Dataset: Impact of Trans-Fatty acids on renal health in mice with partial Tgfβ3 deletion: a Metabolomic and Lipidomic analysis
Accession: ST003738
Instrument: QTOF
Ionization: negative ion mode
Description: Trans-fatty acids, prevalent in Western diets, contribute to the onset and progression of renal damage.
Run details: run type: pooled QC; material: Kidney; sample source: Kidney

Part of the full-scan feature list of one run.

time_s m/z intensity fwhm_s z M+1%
2015 94.981 1.4e3 7 - -
2015 221.843 1.4e3 6 - -
2015 236.863 1.4e3 8 - -
2015 193.858 1.3e3 9 - -
2015 271.834 1.2e3 7 - -
2015 249.875 1.1e3 8 - -
2016 202.860 3.9e3 6 - -
2016 216.895 3.5e3 7 - -
2016 207.836 3.2e3 10 - -
2016 293.900 2.7e3 8 - -
2016 367.920 2.7e3 7 - -
2016 218.890 2.6e3 9 - -
2016 500.975 2.3e3 14 - -
2016 183.923 2.3e3 20 - -
2016 904.965 2.2e3 19 - -
2016 1090.938 1.8e3 14 - -
2016 203.956 1.6e3 8 - -
2016 450.978 1.5e3 13 - -
2016 261.892 1.3e3 4 - -
2016 441.253 1.2e3 10 - -
2016 168.865 1.2e3 10 - -
2016 209.834 1.1e3 8 - -
2016 368.978 1.1e3 38 - -
2016 878.949 9.5e2 6 - -
2017 268.983 2.9e3 33 - -
2017 166.866 2.9e3 14 - -
2017 269.131 2.4e3 27 - -
2017 318.980 1.7e3 25 - -
2017 227.913 1.5e3 17 - -
2017 182.917 1.5e3 12 - -
2017 236.097 1.4e3 7 - -
2017 198.893 1.4e3 19 - -
2017 802.958 1.3e3 22 - -
2017 437.946 1.2e3 9 - -
2017 820.950 1.0e3 26 - -
2018 218.986 3.8e3 27 - -
2018 447.974 2.7e3 11 - -
2018 397.227 2.3e3 18 - -
2018 215.868 1.3e3 12 - -
2018 184.878 1.2e3 10 - -
